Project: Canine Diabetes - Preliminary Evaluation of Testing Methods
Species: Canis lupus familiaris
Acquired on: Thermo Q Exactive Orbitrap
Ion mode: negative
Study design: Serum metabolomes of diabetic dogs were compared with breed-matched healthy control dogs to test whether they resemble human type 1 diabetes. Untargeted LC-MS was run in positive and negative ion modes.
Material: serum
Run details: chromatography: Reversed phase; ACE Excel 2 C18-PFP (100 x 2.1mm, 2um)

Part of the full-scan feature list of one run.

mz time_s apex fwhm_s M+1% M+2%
265.9890 151 4.9e4 6 - -
129.0558 152 1.1e5 9 - -
284.0254 152 7.0e4 8 - -
173.0090 152 7.5e4 10 - -
73.0290 152 3.6e4 6 - -
117.0193 153 3.0e5 6 - -
230.9967 154 1.0e5 11 - -
89.0750 154 9.4e4 9 - -
344.9899 154 5.7e4 14 - -
300.9999 154 5.6e4 13 - -
164.0579 155 8.8e4 6 - -
188.0023 157 2.9e5 7 8 13
88.8995 157 9.7e4 3 - -
155.0828 157 5.4e4 5 - -
187.0246 157 3.6e4 6 - -
148.9243 158 9.5e4 6 - -
150.9223 158 9.4e4 6 - -
128.0718 158 6.2e4 12 - -
304.9146 160 5.1e4 50 - -
148.9440 162 5.4e4 330 - -
292.1403 163 5.2e4 6 - -
197.8079 163 4.7e4 22 - -
195.8109 163 3.4e4 24 - -
147.0663 164 6.3e4 5 - -
299.9175 165 3.8e4 44 - -
190.9284 167 2.4e5 50 - -
194.0490 167 4.7e4 12 - -
222.0441 167 3.8e4 14 - -
243.0620 168 2.2e5 4 7 -
333.0576 168 1.4e5 5 14 -
279.0387 168 7.9e4 4 - -
289.0677 169 1.5e5 6 - -
88.9669 169 1.4e5 5 - -
167.0462 171 2.7e5 6 8 -
256.9010 172 3.1e4 11 - -
89.0098 172 2.3e5 54 - -
257.8192 172 5.3e4 24 - -
302.0993 174 4.2e5 6 12 -
137.0356 174 3.1e5 5 5 -
160.0437 174 9.3e4 6 - -
256.0938 175 2.9e5 6 11 -
292.0706 175 5.7e4 5 - -
255.8221 175 5.1e4 41 - -
375.0678 175 4.9e4 6 - -
392.0947 175 4.9e4 6 - -
298.9167 176 2.1e5 46 - -
147.0662 176 3.6e4 6 - -
156.9626 176 3.4e4 59 - -
161.0456 180 3.0e5 12 7 -
292.1402 180 9.6e4 6 10 -
382.1353 180 4.6e4 6 - -
88.9651 180 2.3e5 55 - -
102.9487 180 3.4e4 27 - -
296.9928 181 3.2e4 6 - -
121.0296 182 1.4e5 7 - -
235.0222 182 1.1e5 5 - -
279.0120 182 6.4e4 5 - -
117.0557 182 3.4e4 21 - -
176.9617 185 6.1e4 52 - -
246.9449 185 4.0e4 64 - -
147.0663 186 1.3e5 6 5 -
115.0401 186 1.0e5 19 - -
235.0725 186 3.6e4 5 - -
206.9726 188 3.5e4 64 - -
202.9695 189 6.5e4 96 - -
88.8988 189 1.0e5 5 - -
172.0615 189 8.8e4 6 - -
248.9603 189 5.1e4 61 - -
89.0753 190 1.4e5 5 - -
424.9202 190 7.4e4 114 - -
197.0316 192 4.6e4 6 - -
344.8798 193 5.7e4 137 - -
188.9129 193 2.0e5 298 - -
165.0192 196 3.5e4 17 - -
308.9150 196 3.3e4 5 - -
146.9386 197 1.8e5 49 - -
286.9334 198 4.1e4 61 - -
89.0753 198 1.6e5 6 - -
216.9300 198 1.5e5 298 - -
237.0913 198 3.6e4 6 - -
88.9016 199 6.9e4 6 - -
89.0099 200 2.1e5 23 - -
88.8987 200 9.9e4 6 - -
82.9538 201 5.9e4 6 - -
111.9734 201 4.3e4 134 - -
308.9303 201 3.2e4 11 - -
132.9950 202 3.3e5 6 - -
186.0866 202 2.6e5 6 - -
100.9878 202 2.6e5 15 - -
238.0251 202 1.5e5 6 13 34
224.0564 202 1.3e5 6 21 -
147.0663 202 1.3e5 5 - -
198.0772 202 1.1e5 6 - -
389.1427 202 1.0e5 5 - -
445.0929 202 7.8e4 5 - -
266.9448 202 7.6e4 10 - -
236.0564 202 6.5e4 5 - -
296.0582 202 6.4e4 5 - -
144.9780 202 6.0e4 9 - -
254.0742 202 5.3e4 6 - -
